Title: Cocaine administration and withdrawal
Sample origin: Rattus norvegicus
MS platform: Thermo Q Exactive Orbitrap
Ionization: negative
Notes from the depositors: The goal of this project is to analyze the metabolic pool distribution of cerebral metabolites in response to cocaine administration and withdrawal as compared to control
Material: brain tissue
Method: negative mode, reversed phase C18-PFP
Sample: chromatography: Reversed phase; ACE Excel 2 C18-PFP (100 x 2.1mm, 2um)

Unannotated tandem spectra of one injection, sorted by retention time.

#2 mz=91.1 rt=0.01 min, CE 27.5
59.0 [29]
70.9 [53]
89.0 [25]
90.9 [1000]

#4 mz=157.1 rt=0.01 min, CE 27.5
85.0 [10]
95.1 [8]
99.2 [11]
101.0 [7]
111.2 [13]
112.3 [23]
113.0 [76]
138.7 [19]
157.0 [1000]

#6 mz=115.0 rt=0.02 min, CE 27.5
71.1 [24]
87.0 [7]
96.9 [18]
115.0 [1000]

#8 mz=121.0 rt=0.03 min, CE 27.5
76.9 [36]
93.1 [6]
120.9 [1000]

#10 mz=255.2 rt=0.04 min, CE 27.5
136.8 [61]
182.2 [30]
183.1 [34]
191.8 [98]
199.0 [107]
211.1 [143]
212.3 [32]
236.0 [120]
237.0 [1000]
238.0 [258]
239.4 [46]
246.0 [86]
255.0 [311]

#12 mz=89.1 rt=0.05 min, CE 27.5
87.9 [58]
89.0 [1000]

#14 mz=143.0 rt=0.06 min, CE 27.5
70.9 [6]
73.1 [6]
97.1 [12]
99.0 [56]
113.1 [10]
115.0 [6]
125.1 [60]
143.1 [1000]

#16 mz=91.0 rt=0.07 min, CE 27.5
59.0 [30]
71.0 [79]
89.1 [33]
90.9 [1000]

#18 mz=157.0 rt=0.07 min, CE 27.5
85.9 [5]
87.1 [9]
100.8 [28]
113.0 [82]
117.1 [14]
139.0 [41]
157.1 [1000]

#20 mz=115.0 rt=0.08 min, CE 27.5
71.0 [16]
97.1 [21]
115.0 [1000]

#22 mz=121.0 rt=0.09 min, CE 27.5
77.0 [46]
93.0 [7]
120.9 [1000]

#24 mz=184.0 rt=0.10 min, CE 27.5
57.0 [115]
72.9 [82]
88.9 [706]
97.0 [76]
101.0 [127]
102.2 [97]
109.1 [158]
112.8 [50]
120.4 [52]
121.1 [62]
121.9 [38]
122.5 [35]
123.2 [48]
124.9 [223]
136.8 [107]
139.1 [1000]
141.0 [99]
153.3 [57]
155.1 [35]
165.1 [893]
166.1 [71]
167.2 [149]

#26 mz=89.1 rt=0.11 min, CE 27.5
87.9 [108]
88.9 [1000]

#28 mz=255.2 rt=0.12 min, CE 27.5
80.9 [33]
171.2 [77]
181.3 [23]
193.2 [22]
198.8 [24]
208.2 [61]
211.0 [113]
213.1 [68]
219.2 [34]
223.1 [35]
232.0 [79]
233.3 [66]
236.8 [1000]
238.0 [178]
245.5 [45]
246.8 [22]
254.8 [317]
255.5 [211]

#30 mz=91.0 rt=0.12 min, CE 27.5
59.0 [13]
71.0 [67]
88.9 [13]
90.9 [1000]

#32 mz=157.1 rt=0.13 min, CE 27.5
82.9 [5]
111.0 [12]
113.1 [95]
126.0 [8]
127.0 [10]
128.1 [8]
129.1 [8]
137.9 [6]
139.0 [47]
157.0 [1000]

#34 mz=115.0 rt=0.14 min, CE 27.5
71.1 [8]
96.9 [12]
114.9 [1000]

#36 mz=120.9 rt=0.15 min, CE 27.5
77.1 [38]
92.9 [13]
101.1 [9]
120.9 [1000]

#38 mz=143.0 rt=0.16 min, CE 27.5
73.0 [7]
81.0 [7]
86.8 [15]
97.0 [8]
97.9 [15]
99.0 [36]
114.1 [9]
115.1 [8]
124.0 [9]
125.0 [92]
143.0 [1000]

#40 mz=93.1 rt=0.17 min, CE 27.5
92.9 [1000]

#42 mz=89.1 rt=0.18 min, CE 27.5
88.4 [121]
89.0 [1000]

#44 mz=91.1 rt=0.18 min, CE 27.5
59.0 [48]
71.0 [74]
89.0 [25]
90.9 [1000]

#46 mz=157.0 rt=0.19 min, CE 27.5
93.0 [8]
110.9 [9]
113.0 [107]
114.1 [8]
127.1 [6]
127.8 [19]
139.0 [65]
157.1 [1000]

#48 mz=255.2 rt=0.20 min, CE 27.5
82.9 [35]
138.1 [30]
142.0 [28]
194.0 [61]
209.1 [37]
211.2 [34]
211.9 [74]
224.1 [59]
225.9 [41]
233.0 [66]
236.8 [1000]
237.7 [65]
241.6 [41]
255.2 [344]

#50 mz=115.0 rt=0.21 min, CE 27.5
59.0 [7]
71.0 [21]
97.1 [9]
114.9 [1000]

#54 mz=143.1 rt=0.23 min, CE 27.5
94.8 [17]
96.8 [18]
98.1 [24]
99.1 [65]
114.2 [10]
124.9 [37]
143.0 [1000]

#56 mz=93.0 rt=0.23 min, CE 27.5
93.0 [1000]

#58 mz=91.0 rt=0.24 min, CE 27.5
58.9 [30]
70.9 [61]
89.1 [24]
90.9 [1000]

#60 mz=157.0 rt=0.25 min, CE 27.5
99.0 [22]
101.0 [7]
111.1 [13]
113.0 [91]
115.1 [6]
129.1 [15]
138.2 [17]
139.1 [52]
142.2 [5]
156.9 [1000]

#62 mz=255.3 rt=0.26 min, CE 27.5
166.2 [23]
193.2 [28]
197.0 [35]
210.2 [27]
210.9 [103]
216.4 [25]
220.1 [23]
236.0 [137]
237.0 [1000]
238.0 [38]
239.0 [28]
246.0 [148]
247.2 [23]
255.3 [155]

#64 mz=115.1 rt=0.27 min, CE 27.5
70.9 [7]
97.1 [19]
114.9 [1000]

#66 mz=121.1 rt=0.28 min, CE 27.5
77.0 [25]
121.0 [1000]

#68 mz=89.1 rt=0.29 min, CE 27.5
87.9 [92]
89.0 [1000]

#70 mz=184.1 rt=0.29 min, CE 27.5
56.9 [93]
88.9 [340]
95.5 [106]
97.0 [81]
101.1 [221]
110.0 [84]
111.3 [51]
115.0 [38]
120.9 [57]
122.9 [107]
127.1 [75]
139.1 [1000]
140.0 [221]
141.0 [278]
147.2 [38]
152.9 [125]
154.9 [108]
164.3 [126]
165.1 [437]
166.2 [40]
166.9 [39]
183.9 [95]

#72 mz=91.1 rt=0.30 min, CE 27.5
59.0 [55]
70.9 [60]
89.0 [50]
91.0 [1000]

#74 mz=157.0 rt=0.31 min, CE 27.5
85.0 [6]
99.1 [7]
100.9 [5]
111.1 [5]
112.9 [98]
114.2 [16]
127.2 [13]
127.9 [9]
139.1 [39]
157.1 [1000]

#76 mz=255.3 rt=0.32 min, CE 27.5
125.2 [31]
126.9 [21]
154.0 [52]
182.7 [29]
196.9 [26]
210.3 [33]
211.0 [52]
227.0 [23]
236.8 [1000]
238.0 [200]
243.1 [78]
246.4 [24]
255.1 [456]

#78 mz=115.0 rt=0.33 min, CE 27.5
59.0 [6]
71.0 [12]
96.9 [24]
115.0 [1000]

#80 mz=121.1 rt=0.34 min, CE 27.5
77.0 [26]
121.0 [1000]

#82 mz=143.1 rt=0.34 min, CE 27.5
87.0 [12]
98.0 [7]
99.1 [21]
113.1 [8]
115.0 [12]
125.0 [66]
126.0 [9]
143.1 [1000]

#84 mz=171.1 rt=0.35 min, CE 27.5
70.0 [39]
73.0 [18]
85.1 [33]
96.9 [11]
101.2 [11]
110.0 [9]
112.1 [19]
112.9 [11]
124.1 [24]
125.1 [78]
126.4 [78]
127.2 [361]
128.1 [20]
141.1 [22]
141.7 [44]
150.1 [13]
152.0 [109]
153.1 [242]
154.1 [11]
171.1 [1000]

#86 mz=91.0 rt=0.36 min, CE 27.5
59.0 [50]
71.0 [83]
88.9 [29]
91.0 [1000]

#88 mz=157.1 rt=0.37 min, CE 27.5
85.0 [7]
87.0 [7]
96.9 [9]
111.1 [5]
112.9 [88]
113.9 [14]
129.2 [13]
138.0 [11]
139.0 [43]
157.0 [1000]

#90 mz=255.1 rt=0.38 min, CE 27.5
192.1 [39]
210.2 [21]
232.6 [46]
235.9 [114]
236.9 [1000]
237.9 [113]
240.1 [22]
255.2 [286]

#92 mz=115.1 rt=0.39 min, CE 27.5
70.9 [28]
96.9 [16]
98.0 [7]
115.0 [1000]

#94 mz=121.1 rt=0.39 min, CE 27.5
76.9 [47]
93.1 [8]
120.9 [1000]

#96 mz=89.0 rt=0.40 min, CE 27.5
88.9 [1000]

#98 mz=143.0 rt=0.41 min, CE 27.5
71.0 [5]
97.0 [15]
98.0 [20]
99.1 [41]
113.9 [8]
123.8 [16]
125.1 [82]
143.1 [1000]

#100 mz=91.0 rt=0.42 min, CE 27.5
59.0 [46]
70.9 [52]
88.9 [25]
91.0 [1000]

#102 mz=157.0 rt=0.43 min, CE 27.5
70.9 [9]
92.9 [9]
99.0 [10]
110.8 [14]
111.9 [8]
112.9 [119]
114.0 [6]
114.9 [5]
128.2 [10]
129.1 [16]
138.6 [20]
139.2 [53]
157.1 [1000]

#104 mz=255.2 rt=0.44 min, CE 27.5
110.9 [20]
112.8 [37]
167.0 [36]
187.0 [29]
192.1 [65]
193.1 [67]
207.0 [25]
210.5 [51]
211.2 [139]
236.1 [287]
237.0 [1000]
238.1 [242]
242.4 [53]
244.9 [56]
246.3 [352]
247.0 [187]
255.3 [284]

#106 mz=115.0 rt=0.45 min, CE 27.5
70.9 [10]
96.9 [18]
115.0 [1000]

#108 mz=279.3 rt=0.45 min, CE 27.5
104.9 [56]
169.8 [83]
179.2 [58]
207.4 [96]
232.9 [78]
234.9 [1000]
248.1 [43]
250.2 [66]
253.1 [64]
256.7 [163]
259.9 [297]
261.1 [530]
262.1 [200]
270.1 [132]

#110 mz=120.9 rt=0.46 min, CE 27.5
77.0 [64]
121.0 [1000]

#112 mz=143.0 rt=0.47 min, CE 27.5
59.1 [6]
68.9 [13]
84.9 [5]
96.9 [7]
98.0 [10]
98.9 [39]
100.1 [9]
111.0 [7]
112.9 [6]
114.0 [21]
124.9 [31]
143.1 [1000]

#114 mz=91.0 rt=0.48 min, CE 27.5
59.0 [46]
71.0 [58]
75.0 [8]
88.9 [37]
90.9 [1000]

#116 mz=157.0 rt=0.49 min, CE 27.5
71.0 [5]
100.9 [8]
110.9 [10]
111.8 [20]
113.0 [77]
129.0 [5]
139.0 [47]
157.1 [1000]

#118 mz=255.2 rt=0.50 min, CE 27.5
112.8 [30]
137.1 [42]
148.3 [51]
161.8 [26]
192.3 [129]
193.2 [21]
194.3 [55]
195.1 [32]
197.0 [30]
211.4 [48]
228.1 [41]
236.0 [35]
236.9 [1000]
237.8 [144]
243.1 [37]
245.3 [379]
255.3 [141]

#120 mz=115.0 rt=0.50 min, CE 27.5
70.9 [17]
97.0 [23]
115.1 [1000]

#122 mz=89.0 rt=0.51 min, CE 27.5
88.9 [1000]
